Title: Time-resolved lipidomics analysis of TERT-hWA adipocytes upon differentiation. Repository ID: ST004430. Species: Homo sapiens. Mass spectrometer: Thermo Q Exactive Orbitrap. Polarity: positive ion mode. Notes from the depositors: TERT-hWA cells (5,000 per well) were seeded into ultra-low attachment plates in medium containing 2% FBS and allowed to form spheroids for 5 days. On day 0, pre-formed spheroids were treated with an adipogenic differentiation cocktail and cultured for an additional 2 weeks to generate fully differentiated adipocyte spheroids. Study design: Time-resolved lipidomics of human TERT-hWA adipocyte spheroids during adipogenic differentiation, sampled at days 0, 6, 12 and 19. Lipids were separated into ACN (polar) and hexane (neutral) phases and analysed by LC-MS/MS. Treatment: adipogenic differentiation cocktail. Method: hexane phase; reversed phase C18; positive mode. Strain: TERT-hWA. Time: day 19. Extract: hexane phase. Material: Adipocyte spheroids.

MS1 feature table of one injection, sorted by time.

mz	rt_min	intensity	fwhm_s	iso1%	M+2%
371.101	5.98	1.2e5	16	-	-
449.324	5.98	6.5e4	19	-	-
334.837	5.98	4.8e4	634	-	-
583.295	5.98	4.7e4	46	-	-
451.362	5.98	4.7e4	41	-	-
297.082	5.98	3.9e4	11	-	-
528.771	5.98	3.0e4	70	-	-
523.314	5.98	2.8e4	19	-	-
955.570	6.03	1.1e5	11	61	-
518.376	6.03	9.6e4	38	36	-
934.642	6.03	5.6e4	14	-	-
478.410	6.03	5.5e4	54	-	-
484.801	6.03	3.9e4	374	-	-
274.165	6.03	2.7e4	46	-	-
519.360	6.07	1.8e5	57	40	-
546.408	6.07	1.4e5	54	36	-
428.839	6.07	2.4e4	19	-	-
497.259	6.12	2.8e5	41	32	-
560.423	6.12	2.5e5	54	-	-
532.392	6.12	1.3e5	54	-	-
490.345	6.12	1.2e5	54	32	-
364.357	6.12	1.1e5	8	-	-
522.311	6.12	9.4e4	52	-	-
504.330	6.12	3.3e4	14	-	-
504.399	6.12	3.2e4	25	-	-
354.337	6.12	2.7e4	25	-	-
983.565	6.16	2.8e5	19	58	27
967.591	6.16	1.1e5	19	67	-
990.667	6.16	8.0e4	19	65	-
482.325	6.16	3.5e4	38	-	-
278.269	6.16	2.8e4	14	-	-
962.635	6.21	1.7e5	19	67	23
416.813	6.21	4.4e4	476	-	-
324.275	6.21	2.8e4	27	-	-
434.385	6.21	2.4e4	19	-	-
476.352	6.25	2.4e5	11	-	-
831.575	6.30	3.9e4	57	-	-
368.425	6.34	2.1e5	86	25	-
579.425	6.34	2.8e4	13	-	-
536.452	6.34	2.6e4	35	-	-
709.825	6.34	2.4e4	24	-	-
262.253	6.34	2.1e4	19	-	-
661.466	6.39	7.6e4	21	-	-
684.540	6.39	4.4e4	13	-	-
656.510	6.43	6.7e4	21	-	-
443.304	6.48	5.5e4	46	-	-
292.864	6.48	3.9e4	511	-	-
596.510	6.48	3.5e4	21	-	-
399.178	6.48	2.2e4	21	-	-
283.151	6.48	2.1e4	16	-	-
590.434	6.52	2.8e5	11	-	-
470.364	6.52	2.5e5	11	32	-
541.285	6.52	2.5e5	11	-	-
576.418	6.52	2.2e5	11	-	-
425.305	6.52	1.8e5	11	40	-
535.400	6.52	2.8e4	35	-	-
285.243	6.52	2.4e4	32	-	-
400.903	6.52	2.3e4	24	-	-
550.349	6.56	1.3e5	11	-	-
431.316	6.56	4.1e4	19	-	-
453.299	6.56	3.9e4	21	-	-
288.254	6.56	2.6e4	29	-	-
375.844	6.56	2.2e4	24	-	-
422.343	6.61	7.3e4	11	-	-
397.331	6.61	5.0e4	11	-	-
552.484	6.61	4.8e4	37	-	-
476.374	6.61	4.6e4	21	-	-
334.223	6.61	3.6e4	282	-	-
429.262	6.61	3.1e4	92	-	-
366.264	6.61	2.3e4	24	-	-
404.331	6.65	1.7e5	11	-	-
467.400	6.65	6.7e4	11	-	-
399.347	6.65	3.3e4	45	-	-
338.796	6.65	2.6e4	21	-	-
642.211	6.70	1.5e5	8	-	-
326.342	6.70	1.4e5	61	26	-
371.400	6.70	2.7e4	27	-	-
508.458	6.74	5.2e4	37	-	-
509.325	6.74	4.5e4	27	-	-
287.154	6.74	2.6e4	61	-	-
323.190	6.74	2.5e4	21	-	-
350.218	6.74	2.3e4	27	-	-
324.275	6.74	2.3e4	16	-	-
313.162	6.74	2.3e4	24	-	-
390.359	6.74	2.2e4	37	-	-
493.351	6.79	1.1e5	32	-	-
441.788	6.79	4.3e4	70	-	-
496.340	6.79	3.5e4	16	-	-
373.070	6.79	3.5e4	282	-	-
299.147	6.79	3.2e4	61	-	-
406.785	6.79	2.9e4	21	-	-
269.136	6.79	2.9e4	70	-	-
268.155	6.79	2.5e4	21	-	-
478.354	6.79	2.3e4	21	-	-
572.453	6.83	9.6e4	13	-	-
577.408	6.83	8.2e4	16	-	-
600.487	6.83	7.8e4	11	-	-
286.274	6.83	3.1e4	306	-	-
276.217	6.83	3.1e4	72	-	-
253.216	6.83	2.9e4	13	-	-
